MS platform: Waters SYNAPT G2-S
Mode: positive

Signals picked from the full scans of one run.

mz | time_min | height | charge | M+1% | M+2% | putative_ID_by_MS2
802.5332 | 1.77 | 6.2e4 | - | - | - |
761.4484 | 1.77 | 1.0e4 | - | - | - |
496.3388 | 1.85 | 6.8e6 | - | - | - | LPC 16:0, C24H50NO7P [M+H]+
184.0735 | 1.85 | 7.1e5 | 1 | 4 | - | C5H15NO4P+
550.3266 | 1.85 | 5.0e4 | - | - | - |
623.5008 | 1.85 | 4.3e4 | - | - | - |
764.5191 | 1.85 | 3.5e4 | - | - | - |
385.2728 | 1.85 | 3.1e4 | - | - | - |
599.5007 | 1.85 | 3.0e4 | - | - | - |
124.9998 | 1.85 | 2.9e4 | - | - | - |
353.2470 | 1.85 | 2.6e4 | - | - | - |
805.4165 | 1.85 | 2.3e4 | - | - | - |
453.2085 | 1.85 | 1.9e4 | - | - | - |
849.4415 | 1.85 | 1.9e4 | - | - | - |
478.2924 | 1.85 | 1.9e4 | - | - | - |
784.4883 | 1.85 | 1.6e4 | - | - | - |
828.5185 | 1.85 | 1.1e4 | - | - | - |
480.2765 | 2.00 | 3.4e6 | 1 | 27 | - |
462.2661 | 2.00 | 2.0e6 | 1 | 26 | - |
554.2525 | 2.00 | 4.6e5 | 1 | 25 | 13 |
496.2712 | 2.00 | 2.7e5 | - | - | - |
337.2520 | 2.00 | 2.7e5 | 1 | 22 | 3 |
499.2902 | 2.00 | 1.6e5 | - | - | - |
497.3022 | 2.00 | 1.3e5 | - | - | - |
355.2622 | 2.00 | 1.3e5 | 1 | 23 | - |
319.2415 | 2.00 | 8.1e4 | 1 | 23 | - |
450.2659 | 2.00 | 7.9e4 | 1 | 25 | - |
552.2372 | 2.00 | 7.1e4 | 1 | 27 | - |
515.3126 | 2.00 | 6.8e4 | 1 | 29 | - |
126.0220 | 2.00 | 5.8e4 | - | - | - |
483.2785 | 2.00 | 4.2e4 | - | - | - |
223.1479 | 2.00 | 1.7e4 | - | - | - |
159.1167 | 2.00 | 1.6e4 | - | - | - |
309.2572 | 2.00 | 1.5e4 | - | - | - |
209.1322 | 2.00 | 1.5e4 | - | - | - |
208.0638 | 2.00 | 1.4e4 | - | - | - |
128.0622 | 2.00 | 1.4e4 | - | - | - |
199.1482 | 2.00 | 1.2e4 | - | - | - |
314.1417 | 2.00 | 1.2e4 | - | - | - |
165.0698 | 2.00 | 1.1e4 | - | - | - |
241.1582 | 2.00 | 1.1e4 | - | - | - |
161.1326 | 2.00 | 1.1e4 | - | - | - |
632.4014 | 2.00 | 1.1e4 | - | - | - |
213.1635 | 2.00 | 1.1e4 | - | - | - |
141.0700 | 2.00 | 1.0e4 | - | - | - |
688.3434 | 2.06 | 2.1e4 | 1 | 38 | - |
644.3741 | 2.06 | 1.5e4 | 1 | 31 | - |
590.1925 | 2.06 | 1.4e4 | - | - | - |
536.2634 | 2.06 | 1.3e4 | - | - | - |
574.2186 | 2.06 | 1.0e4 | 1 | 27 | - |
123.0556 | 2.20 | 3.6e5 | 1 | 6 | - |
664.3430 | 2.20 | 1.6e4 | 1 | 33 | - |
513.2973 | 2.20 | 1.3e4 | - | - | - |
409.1821 | 2.20 | 1.2e4 | 1 | 29 | 14 |
797.5266 | 2.20 | 1.2e4 | - | - | - |
585.2861 | 2.27 | 2.3e4 | - | - | - |
820.5226 | 2.27 | 2.1e4 | - | - | - |
541.2600 | 2.27 | 2.1e4 | - | - | - |
629.3126 | 2.27 | 2.0e4 | 1 | 31 | - |
497.2341 | 2.27 | 1.6e4 | - | - | - |
153.0664 | 2.27 | 1.0e4 | - | - | - |
250.0934 | 2.35 | 1.3e5 | 1 | 12 | - |
136.0619 | 2.35 | 8.6e4 | 1 | 6 | - |
717.3647 | 2.35 | 2.1e4 | 1 | 30 | - |
673.3380 | 2.35 | 2.0e4 | 1 | 30 | 14 |
136.0394 | 2.35 | 1.2e4 | - | - | - |
844.5227 | 2.41 | 3.2e4 | - | - | - |
796.5226 | 2.41 | 2.6e4 | - | - | - |
761.3902 | 2.41 | 1.7e4 | 1 | 32 | - |
805.4167 | 2.41 | 1.6e4 | 1 | 39 | - |
849.4427 | 2.41 | 1.1e4 | - | - | - |
285.0979 | 2.55 | 1.5e4 | - | - | - |
167.0926 | 2.62 | 3.1e4 | 1 | 16 | 26 |
448.3408 | 2.62 | 1.3e4 | 1 | 33 | - |
462.2662 | 2.70 | 3.6e6 | 1 | 27 | 8 |
554.2529 | 2.70 | 9.6e5 | 1 | 26 | 13 | C27H33FN7O5+
337.2522 | 2.70 | 3.9e5 | 1 | 22 | 3 |
574.3500 | 2.70 | 1.4e5 | 1 | 29 | 8 |
538.2784 | 2.70 | 1.3e5 | 1 | 28 | 9 |
319.2414 | 2.70 | 1.2e5 | 1 | 25 | 3 |
536.2423 | 2.70 | 5.9e4 | 1 | 29 | 14 |
209.1324 | 2.70 | 5.9e4 | 1 | 18 | - |
429.2389 | 2.70 | 3.0e4 | 1 | 28 | - |
227.1429 | 2.70 | 2.8e4 | 1 | 17 | - |
520.2682 | 2.70 | 2.7e4 | 1 | 31 | 10 |
632.4028 | 2.70 | 2.5e4 | 1 | 34 | - |
518.2322 | 2.70 | 1.7e4 | 1 | 31 | 14 |
413.2652 | 2.70 | 1.4e4 | 1 | 26 | - |
183.1165 | 2.70 | 1.3e4 | 1 | 14 | - |
612.3055 | 2.70 | 1.2e4 | 1 | 37 | 14 |
199.1480 | 2.70 | 1.2e4 | 1 | 18 | - |
179.0854 | 2.70 | 1.1e4 | - | - | - |
141.0699 | 2.70 | 1.1e4 | - | - | - |
420.2191 | 2.70 | 1.1e4 | 1 | 22 | - |
208.0634 | 2.70 | 1.0e4 | - | - | - |
293.2258 | 2.70 | 1.0e4 | 1 | 29 | - |
128.0622 | 2.70 | 1.0e4 | - | - | - |
165.0698 | 2.70 | 1.0e4 | - | - | - |
502.2580 | 2.70 | 1.0e4 | - | - | - |
352.1567 | 2.70 | 1.0e4 | 1 | 24 | - |
806.5670 | 2.76 | 4.3e5 | 1 | 46 | 25 | C46H80NO8P [M+H]+
832.5818 | 2.76 | 6.7e4 | 1 | 45 | - | PC 40:7, C48H82NO8P [M+H]+
831.5700 | 2.76 | 2.3e4 | - | - | - |
616.3430 | 2.76 | 1.7e4 | 1 | 31 | - |
211.1477 | 2.76 | 1.1e4 | - | - | - |
844.5225 | 2.91 | 3.4e4 | 1 | 50 | - |
796.5224 | 2.91 | 3.3e4 | 1 | 46 | - |
820.5229 | 2.91 | 2.8e4 | 1 | 47 | - |
465.2827 | 2.91 | 2.2e4 | - | - | - |
818.5073 | 2.91 | 1.0e4 | - | - | - |
137.0460 | 3.05 | 1.6e4 | - | - | - |
568.3376 | 3.26 | 3.3e5 | 1 | 28 | 9 | LPC 22:6, C30H50NO7P [M+H]+
550.3266 | 3.26 | 1.1e4 | 1 | 35 | - |
526.3273 | 3.26 | 1.0e4 | 1 | 32 | - |
544.3376 | 3.34 | 3.6e5 | 1 | 27 | 20 | LPC 20:4, C28H50NO7P [M+H]+
506.3581 | 3.34 | 1.3e4 | 1 | 27 | - |
504.3421 | 3.34 | 1.1e4 | 1 | 22 | - |
524.3689 | 3.40 | 5.2e5 | 1 | 25 | 4 | LPC 18:0, C26H54NO7P [M+H]+
522.3529 | 3.40 | 3.9e5 | 1 | 24 | - |
510.3534 | 3.40 | 1.8e4 | 1 | 29 | - |
496.3384 | 3.49 | 2.4e6 | 1 | 24 | 4 | LPC 16:0, C24H50NO7P [M+H]+
480.2764 | 3.49 | 8.3e5 | 1 | 26 | - |
520.3380 | 3.49 | 7.7e5 | 1 | 26 | - | LPC 18:2, C26H50NO7P [M+H]+
498.2869 | 3.49 | 1.3e5 | 1 | 28 | 9 |
184.0733 | 3.49 | 1.1e5 | 1 | 5 | - |
478.3276 | 3.49 | 6.0e4 | 1 | 24 | 5 |
104.1071 | 3.49 | 3.8e4 | 1 | 5 | - |
497.3020 | 3.49 | 3.4e4 | - | - | - |
450.2657 | 3.49 | 1.8e4 | 1 | 29 | - |
502.3274 | 3.49 | 1.7e4 | 1 | 30 | - |
515.3124 | 3.49 | 1.6e4 | 1 | 29 | - |
494.3224 | 3.55 | 5.2e4 | 1 | 25 | - |
502.2908 | 3.75 | 3.7e4 | 1 | 29 | 13 |
526.2906 | 3.75 | 2.2e4 | 1 | 31 | 12 |
482.3222 | 3.84 | 1.7e4 | 1 | 26 | - |
480.3076 | 3.84 | 1.4e4 | 1 | 32 | - |
136.0620 | 3.98 | 2.4e5 | 1 | 6 | - | C5H6N5+
268.1038 | 3.98 | 2.2e5 | 1 | 12 | 2 |
540.2464 | 3.98 | 1.1e4 | - | - | - |
534.2937 | 4.04 | 4.8e5 | 1 | 23 | 9 |
558.2937 | 4.04 | 1.7e5 | 1 | 25 | - |
562.3241 | 4.04 | 1.4e5 | 1 | 26 | 10 |
518.3201 | 4.04 | 1.2e5 | 1 | 25 | - |
560.3077 | 4.04 | 1.1e5 | 1 | 26 | - |
606.2935 | 4.04 | 1.0e5 | 1 | 30 | 15 |
582.2935 | 4.04 | 9.2e4 | 1 | 28 | 26 |
542.3205 | 4.04 | 5.2e4 | 1 | 30 | - |
566.3198 | 4.04 | 2.5e4 | 1 | 30 | - |
590.3195 | 4.04 | 2.4e4 | 1 | 31 | - |
454.2912 | 4.04 | 1.8e4 | 1 | 24 | - |
459.2465 | 4.04 | 1.2e4 | - | - | - |
475.2203 | 4.04 | 1.2e4 | 1 | 27 | - |
532.2780 | 4.04 | 1.2e4 | - | - | - |
492.2468 | 4.04 | 1.0e4 | 1 | 26 | - |
592.2086 | 4.10 | 1.9e5 | 1 | 26 | 21 |
576.2345 | 4.10 | 1.1e5 | 1 | 26 | 15 |
560.2606 | 4.19 | 1.8e4 | 1 | 33 | 9 |
302.1958 | 4.19 | 1.1e4 | - | - | - |
563.2200 | 4.19 | 1.0e4 | 1 | 27 | - |
209.1323 | 4.33 | 2.6e4 | 1 | 19 | - |
465.2675 | 4.33 | 2.1e4 | 1 | 18 | - |
462.3556 | 4.33 | 1.5e4 | - | - | - |
574.3494 | 4.33 | 1.2e4 | 1 | 40 | - |
652.3349 | 4.48 | 5.8e4 | 1 | 34 | 13 |
137.0460 | 4.54 | 2.2e6 | 1 | 5 | - |
534.2936 | 4.54 | 4.4e5 | 1 | 22 | 9 |
119.0353 | 4.54 | 5.5e4 | 1 | 6 | - |
110.0350 | 4.54 | 4.8e4 | 1 | 4 | - |
475.2201 | 4.54 | 1.0e4 | - | - | - |
532.2779 | 4.60 | 1.5e4 | 1 | 31 | - |
332.3306 | 4.83 | 6.1e4 | - | - | - |
304.2993 | 4.89 | 3.4e4 | - | - | - |
758.2187 | 4.89 | 1.4e4 | - | - | - |
608.2360 | 4.89 | 1.3e4 | 1 | 30 | - |
759.2195 | 4.89 | 1.1e4 | - | - | - |
240.1019 | 4.97 | 3.6e5 | 1 | 14 | - |
570.2805 | 4.97 | 6.4e4 | 1 | 29 | 9 | C28H45NO9P+
552.2703 | 4.97 | 1.3e4 | 1 | 31 | - |
136.0619 | 5.03 | 5.2e4 | - | - | - |
268.1038 | 5.03 | 5.2e4 | 1 | 11 | - |
160.0759 | 5.03 | 4.3e4 | - | - | - |
240.2320 | 5.03 | 1.4e4 | 1 | 20 | - |
832.2379 | 5.03 | 1.2e4 | - | - | - |
260.1853 | 5.09 | 2.2e4 | 1 | 19 | - |
166.0724 | 5.09 | 2.0e4 | - | - | - |
391.2829 | 5.09 | 1.8e4 | 1 | 26 | - |
152.0572 | 5.09 | 1.5e4 | - | - | - |
574.3495 | 5.09 | 1.5e4 | 1 | 32 | 12 |
526.3117 | 5.09 | 1.4e4 | 1 | 29 | - |
632.4025 | 5.09 | 1.4e4 | 1 | 40 | - |
377.1446 | 5.17 | 1.4e5 | 1 | 18 | - |
353.2468 | 5.17 | 7.1e4 | 1 | 24 | - |
546.2805 | 5.17 | 3.0e4 | 1 | 28 | - |
371.2570 | 5.17 | 3.0e4 | 1 | 27 | - |
335.2363 | 5.17 | 2.1e4 | 1 | 24 | - |
445.2332 | 5.17 | 1.9e4 | - | - | - |
389.2680 | 5.17 | 1.3e4 | - | - | - |
415.1000 | 5.23 | 4.2e4 | 1 | 21 | 10 |
246.1809 | 5.23 | 4.2e4 | 1 | 12 | - |
399.1260 | 5.23 | 1.3e4 | 1 | 23 | - |
666.3820 | 5.23 | 1.2e4 | 1 | 44 | - |
341.3043 | 5.38 | 1.9e5 | 1 | 20 | 3 |
583.3218 | 5.38 | 1.3e5 | 1 | 27 | 6 |
565.3113 | 5.38 | 1.0e5 | 1 | 27 | 6 |
447.2491 | 5.38 | 8.3e4 | 1 | 25 | 9 |
639.2875 | 5.38 | 6.2e4 | 1 | 29 | 13 |
534.2935 | 5.38 | 3.7e4 | 1 | 25 | - |
623.3132 | 5.38 | 3.5e4 | 1 | 30 | - |
558.2928 | 5.38 | 1.3e4 | - | - | - |
603.2905 | 5.46 | 2.5e5 | 1 | 30 | 11 |
659.2564 | 5.46 | 7.8e4 | 1 | 30 | 29 |
361.2727 | 5.46 | 6.7e4 | 1 | 22 | - |
621.3008 | 5.46 | 4.4e4 | 1 | 32 | - |
643.2825 | 5.46 | 3.8e4 | 1 | 34 | 22 |
585.2797 | 5.46 | 2.7e4 | 1 | 30 | 16 |
269.2258 | 5.46 | 2.2e4 | 1 | 21 | - |
287.2365 | 5.46 | 1.1e4 | 1 | 25 | - |
697.2130 | 5.46 | 1.1e4 | 1 | 30 | - |
677.2440 | 5.46 | 1.0e4 | - | - | - |
316.2112 | 5.52 | 3.8e4 | 1 | 18 | - |
339.2887 | 5.52 | 3.1e4 | 1 | 26 | - |
581.3062 | 5.52 | 2.1e4 | - | - | - |
563.2957 | 5.52 | 1.7e4 | 1 | 34 | - |
637.2716 | 5.52 | 1.2e4 | 1 | 31 | - |
333.3339 | 5.67 | 1.4e4 | - | - | - |
138.0542 | 5.67 | 1.3e4 | - | - | - |
207.1126 | 5.81 | 6.1e4 | 1 | 12 | - |
313.2731 | 5.81 | 5.4e4 | 1 | 19 | - |
555.2903 | 5.81 | 2.9e4 | 1 | 29 | - |
537.2802 | 5.81 | 2.7e4 | - | - | - |
120.0809 | 5.81 | 1.1e4 | - | - | - |
595.2830 | 5.81 | 1.1e4 | - | - | - |
355.2626 | 5.87 | 8.7e5 | 1 | 23 | 3 |
373.2728 | 5.87 | 1.5e5 | 1 | 24 | 3 |
246.1702 | 5.87 | 1.3e5 | 1 | 14 | 2 |
431.2755 | 5.87 | 3.1e4 | 1 | 27 | - |
187.0964 | 5.87 | 1.3e4 | 1 | 11 | - |
164.0568 | 6.07 | 1.1e4 | - | - | - |
290.1593 | 6.16 | 5.0e4 | 1 | 14 | - |
173.1285 | 6.16 | 3.2e4 | 1 | 9 | - |
648.2937 | 6.16 | 1.7e4 | 1 | 31 | - |
412.2833 | 6.16 | 1.4e4 | 1 | 31 | - |
626.3121 | 6.16 | 1.1e4 | 1 | 39 | 11 |
385.2723 | 6.16 | 1.0e4 | 1 | 27 | - |
570.2800 | 6.22 | 6.4e4 | 1 | 30 | 11 | C28H45NO9P+
664.2677 | 6.22 | 3.8e4 | 1 | 32 | 14 |
546.2804 | 6.22 | 3.7e4 | 1 | 28 | 18 |
526.3114 | 6.22 | 1.7e4 | - | - | - |
645.3299 | 6.22 | 1.6e4 | - | - | - |
608.2356 | 6.22 | 1.3e4 | 1 | 36 | - |
552.2700 | 6.22 | 1.2e4 | 1 | 35 | - |
603.2905 | 6.30 | 1.1e5 | 1 | 29 | 10 |
341.3042 | 6.30 | 7.0e4 | 1 | 24 | - |
583.3217 | 6.30 | 5.5e4 | 1 | 27 | 7 |
565.3113 | 6.30 | 4.2e4 | 1 | 29 | - |
361.2728 | 6.30 | 2.6e4 | 1 | 28 | - |
659.2562 | 6.30 | 2.5e4 | 1 | 30 | 18 |
643.2827 | 6.30 | 1.9e4 | 1 | 32 | 26 |
621.3006 | 6.30 | 1.9e4 | 1 | 37 | - |
639.2875 | 6.30 | 1.7e4 | 1 | 31 | 11 |
623.3133 | 6.30 | 1.6e4 | 1 | 26 | - |
585.2808 | 6.30 | 1.2e4 | 1 | 9 | - |
269.2260 | 6.30 | 1.2e4 | 1 | 15 | - |
137.0460 | 6.36 | 2.8e6 | 1 | 5 | - |
307.0436 | 6.36 | 1.9e6 | 1 | 10 | 7 |
291.0697 | 6.36 | 4.3e5 | 1 | 10 | 1 |
559.1486 | 6.36 | 2.2e5 | 1 | 22 | 4 | C20H24N8NaO10+
159.0278 | 6.36 | 1.3e5 | 1 | 5 | - |
175.0016 | 6.36 | 9.3e4 | 1 | 6 | 6 |
119.0353 | 6.36 | 6.5e4 | 1 | 6 | - |
110.0350 | 6.36 | 6.0e4 | 1 | 5 | - |
246.1806 | 6.36 | 3.1e4 | 1 | 16 | - |
339.2885 | 6.36 | 1.1e4 | 1 | 24 | - |
843.1942 | 6.36 | 1.0e4 | - | - | - |
329.0251 | 6.44 | 1.2e4 | - | - | - |
344.9989 | 6.44 | 1.1e4 | - | - | - |
232.1543 | 6.50 | 1.2e5 | 1 | 12 | 1 |
173.0807 | 6.56 | 1.2e4 | - | - | - |
120.0809 | 6.64 | 4.0e5 | 1 | 8 | - | C8H10N+
103.0544 | 6.64 | 5.2e4 | 1 | 10 | - |
150.0776 | 6.64 | 2.5e4 | - | - | - |
166.0862 | 6.64 | 1.2e4 | - | - | - |
462.2659 | 6.70 | 2.1e5 | 1 | 25 | - | C26H40NO4S+
382.1786 | 6.70 | 6.6e4 | 1 | 21 | - |
338.1890 | 6.70 | 4.0e4 | 1 | 18 | - |
480.2763 | 6.70 | 3.6e4 | 1 | 29 | - | C26H42NO5S+
536.2412 | 6.70 | 2.0e4 | 1 | 29 | - |
337.2520 | 6.70 | 2.0e4 | 1 | 27 | - |
554.2530 | 6.70 | 1.3e4 | 1 | 35 | - |
558.2243 | 6.70 | 1.2e4 | - | - | - |
595.3472 | 6.70 | 1.2e4 | 1 | 36 | 15 |
645.3308 | 6.70 | 1.2e4 | - | - | - |
574.1983 | 6.70 | 1.1e4 | - | - | - |
520.2686 | 6.70 | 1.0e4 | - | - | - |
188.0707 | 6.79 | 2.5e5 | 1 | 10 | - |
146.0602 | 6.79 | 1.5e5 | 1 | 9 | - |
420.1342 | 6.79 | 8.2e4 | 1 | 19 | 13 |
118.0653 | 6.79 | 5.0e4 | 1 | 9 | - |
144.0809 | 6.79 | 4.5e4 | 1 | 10 | - |
170.0601 | 6.79 | 2.1e4 | - | - | - |
159.0917 | 6.79 | 1.6e4 | 1 | 12 | - |
404.1601 | 6.79 | 1.3e4 | 1 | 19 | - |
158.1179 | 6.85 | 1.7e6 | 1 | 7 | 1 |
196.0734 | 6.85 | 7.5e4 | 1 | 8 | 7 |
337.2093 | 6.85 | 3.6e4 | - | - | - |
180.1000 | 6.85 | 2.9e4 | - | - | - |
301.1427 | 6.99 | 3.8e4 | 1 | 14 | 4 |
230.0696 | 6.99 | 2.1e4 | 1 | 9 | - |
377.0947 | 6.99 | 1.6e4 | - | - | - |
638.1917 | 6.99 | 1.0e4 | 1 | 37 | 46 |
260.0525 | 7.05 | 2.4e4 | - | - | - |
593.3305 | 7.05 | 2.0e4 | 1 | 38 | - |
496.3376 | 7.05 | 1.0e4 | 1 | 24 | - |
244.0789 | 7.13 | 2.1e5 | 1 | 8 | - |
153.0407 | 7.13 | 1.1e5 | 1 | 5 | - |
228.9522 | 7.13 | 4.0e4 | - | - | - |
136.0143 | 7.13 | 3.2e4 | - | - | - |
276.1800 | 7.13 | 2.8e4 | - | - | - |
110.0349 | 7.13 | 1.7e4 | - | - | - |
226.0683 | 7.13 | 1.4e4 | - | - | - |
200.1279 | 7.13 | 1.4e4 | - | - | - |
301.2155 | 7.13 | 1.3e4 | 1 | 25 | - |
534.2929 | 7.13 | 1.0e4 | 1 | 27 | - |
144.1021 | 7.19 | 1.3e6 | 1 | 6 | - |
182.0576 | 7.19 | 3.9e5 | 1 | 7 | - |
166.0839 | 7.19 | 1.9e5 | - | - | - |
323.1934 | 7.19 | 1.5e4 | - | - | - |
344.0656 | 7.19 | 1.2e4 | - | - | - |
283.1625 | 7.28 | 9.9e4 | - | - | - |
118.0864 | 7.34 | 9.5e5 | 1 | 5 | - |
156.0422 | 7.34 | 3.4e5 | 1 | 4 | 6 |
140.0684 | 7.34 | 2.2e5 | 1 | 4 | - |
257.1471 | 7.34 | 1.7e5 | 1 | 11 | 1 |
218.1386 | 7.34 | 4.3e4 | 1 | 11 | - |
322.0543 | 7.34 | 2.9e4 | 1 | 13 | - |
112.0524 | 7.34 | 2.8e4 | 1 | 5 | 9 |
135.0302 | 7.34 | 1.9e4 | - | - | - |
216.0543 | 7.34 | 1.5e4 | - | - | - |
306.0807 | 7.34 | 1.3e4 | - | - | - |
273.1204 | 7.42 | 1.1e4 | - | - | - | C10H22KN2O4+
104.1072 | 7.67 | 2.1e5 | 1 | 6 | - |
141.0483 | 7.81 | 1.3e4 | 1 | 8 | - |
229.1544 | 7.81 | 1.0e4 | 1 | 10 | - |
773.0740 | 7.89 | 1.4e5 | 1 | 18 | 29 |
126.0220 | 7.89 | 1.4e5 | 1 | 3 | 4 |
414.0002 | 7.89 | 3.7e4 | - | - | - |
108.0115 | 7.89 | 2.4e4 | - | - | - |
288.9852 | 7.89 | 2.1e4 | - | - | - |
200.1216 | 7.89 | 2.0e4 | 1 | 12 | - |
789.0451 | 7.89 | 1.6e4 | - | - | - |
539.0182 | 7.89 | 1.4e4 | - | - | - |
811.0285 | 7.89 | 1.3e4 | - | - | - |
163.9773 | 7.89 | 1.3e4 | - | - | - |
398.0293 | 7.89 | 1.2e4 | - | - | - |
138.0551 | 8.09 | 1.9e5 | 1 | 7 | 1 |
262.1646 | 8.09 | 1.7e5 | 1 | 12 | - |
120.1020 | 8.09 | 9.0e4 | 1 | 6 | - |
102.0915 | 8.09 | 3.9e4 | 1 | 6 | - |
144.0478 | 8.15 | 4.7e4 | - | - | - |
122.0714 | 8.15 | 4.5e4 | 1 | 6 | - |
265.1117 | 8.15 | 1.3e4 | - | - | - | C12H17N4OS+
364.9031 | 8.15 | 1.1e4 | - | - | - |
204.1230 | 8.24 | 2.1e5 | 1 | 8 | - |
136.0758 | 8.24 | 9.2e4 | 1 | 10 | - |
119.0493 | 8.24 | 7.4e4 | - | - | - |
123.0442 | 8.24 | 4.8e4 | - | - | - |
147.0442 | 8.24 | 4.3e4 | 1 | 10 | - |
165.0545 | 8.24 | 3.3e4 | - | - | - |
145.0499 | 8.24 | 2.2e4 | - | - | - |
201.9334 | 8.24 | 1.7e4 | - | - | - |
261.0479 | 8.24 | 1.4e4 | - | - | - |
182.0811 | 8.24 | 1.1e4 | - | - | - |
118.0652 | 8.24 | 1.1e4 | - | - | - |
160.0967 | 8.24 | 1.1e4 | - | - | - |
430.1552 | 8.30 | 3.0e4 | - | - | - |
126.0221 | 8.38 | 6.3e4 | - | - | - |
357.2487 | 8.38 | 4.3e4 | 1 | 21 | - |
288.9863 | 8.38 | 1.6e4 | - | - | - |
108.0114 | 8.38 | 1.2e4 | - | - | - |
276.1438 | 8.44 | 3.7e5 | 1 | 11 | 2 |
311.1595 | 8.44 | 1.7e5 | 1 | 15 | - |
258.1333 | 8.44 | 1.5e5 | 1 | 12 | - |
773.0745 | 8.44 | 1.1e5 | 1 | 18 | 27 |
230.1385 | 8.44 | 9.9e4 | 1 | 13 | - |
414.0003 | 8.44 | 2.8e4 | - | - | - |
132.1020 | 8.44 | 1.8e4 | - | - | - |
191.1389 | 8.44 | 1.7e4 | 1 | 13 | - |
811.0296 | 8.44 | 1.6e4 | 1 | 23 | 33 |
789.0450 | 8.44 | 1.3e4 | - | - | - |
212.1281 | 8.44 | 1.3e4 | - | - | - |
294.1534 | 8.44 | 1.3e4 | - | - | - |
163.9774 | 8.44 | 1.3e4 | - | - | - |
539.0191 | 8.44 | 1.0e4 | - | - | - |
362.0852 | 8.50 | 8.4e4 | - | - | - |
316.1359 | 8.50 | 5.6e4 | 1 | 13 | - |
206.1022 | 8.50 | 4.4e4 | 1 | 9 | - |
332.1101 | 8.50 | 4.1e4 | 1 | 14 | 9 |
186.0871 | 8.50 | 4.0e4 | - | - | - |
188.0915 | 8.50 | 2.5e4 | - | - | - |
402.1251 | 8.50 | 2.3e4 | - | - | - |
